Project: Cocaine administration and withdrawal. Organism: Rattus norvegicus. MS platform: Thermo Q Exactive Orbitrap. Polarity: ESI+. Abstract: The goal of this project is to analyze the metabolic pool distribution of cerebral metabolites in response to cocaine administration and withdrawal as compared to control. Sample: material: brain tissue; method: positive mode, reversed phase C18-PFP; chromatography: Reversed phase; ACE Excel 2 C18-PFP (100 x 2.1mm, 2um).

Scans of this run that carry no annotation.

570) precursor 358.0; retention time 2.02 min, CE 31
strong (>30%): 196.1
medium (5-30%): 340.1
weak (<5%): 137.1 154.1

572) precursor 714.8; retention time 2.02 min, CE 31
strong (>30%): 356.2 685.5 693.3 695.5 700.2 702.3 704.5
medium (5-30%): 219.3 270.1 282.9 357.9 408.0 507.4 525.2 539.2 552.3 569.1 598.1 603.2 633.9 652.9 668.2 683.1 688.9 697.0 706.1 707.0 712.4

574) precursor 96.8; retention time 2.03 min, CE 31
strong (>30%): 55.2 69.2 79.1
medium (5-30%): 67.1 68.2 81.5
weak (<5%): 97.2

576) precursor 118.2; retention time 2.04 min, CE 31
strong (>30%): 72.1

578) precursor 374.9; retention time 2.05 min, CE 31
strong (>30%): 340.2 356.1 357.3 358.1
medium (5-30%): 282.8 290.4 300.4 301.3 302.4 313.2 314.2 315.3 316.3 317.0 328.3 329.1 330.2 334.6 336.6 337.7 339.4 342.8 344.5 353.3 359.3 366.9
weak (<5%): 286.3 354.9

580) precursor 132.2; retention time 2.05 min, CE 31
strong (>30%): 86.2

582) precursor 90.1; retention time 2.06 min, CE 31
strong (>30%): 62.1 72.1
medium (5-30%): 60.5 61.4

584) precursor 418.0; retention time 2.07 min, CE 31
strong (>30%): 400.1
weak (<5%): 384.3 407.0

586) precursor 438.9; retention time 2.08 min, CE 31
strong (>30%): 152.1 223.1
medium (5-30%): 224.2
weak (<5%): 135.0 153.2 194.2 360.7 419.4

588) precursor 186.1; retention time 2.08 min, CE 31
strong (>30%): 110.1 167.1 168.3 169.1 170.0
medium (5-30%): 111.2 123.1 125.2 126.2 138.1 139.1 140.2 141.2 143.1 149.2 151.1 153.0 157.1 158.1
weak (<5%): 95.2 97.1 104.1 120.1 127.2 129.0 142.3 150.1 154.0

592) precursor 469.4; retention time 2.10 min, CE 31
strong (>30%): 157.1 185.0
medium (5-30%): 186.2 256.2 423.1 450.3 451.4 453.9
weak (<5%): 158.2 235.1 257.3 275.2 335.4 391.1 418.7 424.3 447.9 448.5 449.4

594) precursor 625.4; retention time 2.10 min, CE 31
strong (>30%): 503.5 563.7 564.3 572.1 608.0
medium (5-30%): 185.0 256.2 275.2 391.2 419.1 486.1 504.4 532.2 540.2 558.1 559.2 579.6 601.6 605.1 607.3 609.5 610.2 613.6
weak (<5%): 430.3 518.3 533.3 580.3 614.5

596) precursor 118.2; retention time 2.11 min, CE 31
strong (>30%): 72.1

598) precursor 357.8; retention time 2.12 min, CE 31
strong (>30%): 196.2
medium (5-30%): 137.0 269.0 270.2 271.3 311.2 312.1 320.7 322.0 326.2 329.1 339.1 340.2 341.3 346.9 348.9
weak (<5%): 209.2 243.4 272.2 284.4 285.4 287.1 297.1 298.2 319.7 330.3 344.8 347.9

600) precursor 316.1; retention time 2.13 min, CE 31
strong (>30%): 270.1
medium (5-30%): 271.1

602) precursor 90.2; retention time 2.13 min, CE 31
strong (>30%): 62.0 72.1
medium (5-30%): 61.0 73.2

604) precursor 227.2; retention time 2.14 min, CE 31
strong (>30%): 209.2
medium (5-30%): 100.1
weak (<5%): 117.2 210.3

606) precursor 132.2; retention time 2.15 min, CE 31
strong (>30%): 86.1

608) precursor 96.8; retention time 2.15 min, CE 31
strong (>30%): 55.1 69.1 79.2
medium (5-30%): 67.3

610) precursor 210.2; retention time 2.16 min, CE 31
strong (>30%): 192.1 193.1
medium (5-30%): 191.1

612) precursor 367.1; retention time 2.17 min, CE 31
strong (>30%): 349.1
medium (5-30%): 229.2 331.2
weak (<5%): 271.2

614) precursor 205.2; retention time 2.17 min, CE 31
strong (>30%): 188.1

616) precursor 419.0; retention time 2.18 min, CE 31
strong (>30%): 209.2 210.1
medium (5-30%): 191.2 192.1 193.1
weak (<5%): 190.1

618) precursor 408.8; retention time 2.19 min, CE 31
strong (>30%): 188.1 205.1
weak (<5%): 146.1

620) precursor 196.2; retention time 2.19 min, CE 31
strong (>30%): 137.1 154.0
medium (5-30%): 179.1
weak (<5%): 155.1

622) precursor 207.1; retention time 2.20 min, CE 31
strong (>30%): 189.0
medium (5-30%): 190.2

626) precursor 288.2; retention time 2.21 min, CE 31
strong (>30%): 85.1 127.0 145.0 229.1
medium (5-30%): 144.2 186.6 227.2 230.1 243.1
weak (<5%): 86.2 109.2 126.1 145.9 177.1 185.7

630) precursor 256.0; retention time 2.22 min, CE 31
strong (>30%): 239.1

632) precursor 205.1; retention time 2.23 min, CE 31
strong (>30%): 188.1

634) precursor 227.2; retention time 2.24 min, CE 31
strong (>30%): 209.2
medium (5-30%): 100.1

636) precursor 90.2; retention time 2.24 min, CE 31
strong (>30%): 62.1 72.1
medium (5-30%): 61.2
weak (<5%): 60.5 73.0 90.2

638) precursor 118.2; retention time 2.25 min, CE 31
strong (>30%): 72.2

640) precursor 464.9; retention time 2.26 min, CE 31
strong (>30%): 444.3
medium (5-30%): 189.1 395.5 409.4 446.4 452.8
weak (<5%): 161.1 286.2 304.2 317.3 337.8 391.5 400.2 428.5 438.1 447.2 457.0

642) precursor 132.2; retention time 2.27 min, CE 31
strong (>30%): 86.1

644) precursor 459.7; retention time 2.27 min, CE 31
strong (>30%): 156.2 368.1 445.9 450.5
medium (5-30%): 358.4 368.8 377.2 394.3 395.4 412.3 413.3 427.3 438.5 441.5 443.0 443.7 446.6
weak (<5%): 157.1 226.3 257.2 341.3 349.3 378.3 403.2 407.0 428.1 440.3 451.3

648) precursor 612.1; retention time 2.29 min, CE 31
strong (>30%): 574.7 600.2
medium (5-30%): 377.2 490.2 508.2 526.5 550.4 551.5 554.5 560.6 569.3 594.5 600.9
weak (<5%): 280.2 355.1 412.4 451.3 462.2 480.3 491.2 542.6 549.3 555.3 556.3 557.2 565.6 576.3 597.1

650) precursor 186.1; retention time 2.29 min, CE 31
strong (>30%): 110.2 167.1 168.2 169.1 170.0
medium (5-30%): 111.2 120.0 123.1 125.2 126.1 129.1 139.2 140.2 141.1 143.1 149.2 151.2 153.0 157.0 158.1
weak (<5%): 95.2 104.1 138.2 142.1 150.4 154.0 155.0 171.3

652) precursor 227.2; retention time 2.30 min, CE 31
strong (>30%): 209.1
medium (5-30%): 100.1
weak (<5%): 210.2

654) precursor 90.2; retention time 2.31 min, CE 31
strong (>30%): 62.1 72.1
medium (5-30%): 61.4 73.1
weak (<5%): 60.4 90.2

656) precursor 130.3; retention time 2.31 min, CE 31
strong (>30%): 74.1 130.2
medium (5-30%): 57.2
weak (<5%): 75.2 84.1

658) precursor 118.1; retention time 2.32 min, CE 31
strong (>30%): 72.1

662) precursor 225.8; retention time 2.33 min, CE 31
strong (>30%): 208.1 209.1
medium (5-30%): 105.1 147.0 165.1 166.1 169.2 179.0 180.1 181.0 182.1 183.1 193.1 194.1 197.1 198.0 207.1
weak (<5%): 133.2 151.2 153.0 154.2 167.0 190.6 211.2 216.8

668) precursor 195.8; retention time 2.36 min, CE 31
strong (>30%): 163.9
weak (<5%): 151.1 153.2 154.2 177.1 178.1

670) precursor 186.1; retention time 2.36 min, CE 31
strong (>30%): 110.1 167.1 168.2 169.0
medium (5-30%): 85.1 111.2 123.1 126.1 127.2 129.1 139.1 140.1 141.1 143.1 149.1 150.3 151.2 153.1 157.1 158.1 170.1
weak (<5%): 95.0 124.2 125.1 138.1 142.2 154.1 159.1

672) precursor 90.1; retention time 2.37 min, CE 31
strong (>30%): 62.0 72.1
medium (5-30%): 61.1

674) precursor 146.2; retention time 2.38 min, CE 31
strong (>30%): 85.1 127.1
medium (5-30%): 86.1 99.1 100.1 103.1 128.1 129.0
weak (<5%): 102.0 118.2

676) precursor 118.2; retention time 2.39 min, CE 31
strong (>30%): 72.1

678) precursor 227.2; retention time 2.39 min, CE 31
strong (>30%): 209.2
medium (5-30%): 100.1
weak (<5%): 117.2 210.2

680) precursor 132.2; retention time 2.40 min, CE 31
strong (>30%): 86.2

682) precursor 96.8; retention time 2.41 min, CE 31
strong (>30%): 69.1 79.2
medium (5-30%): 55.2 97.2
weak (<5%): 67.2

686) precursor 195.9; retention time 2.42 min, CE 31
strong (>30%): 163.9
weak (<5%): 151.1 154.2 167.1 177.1 178.1
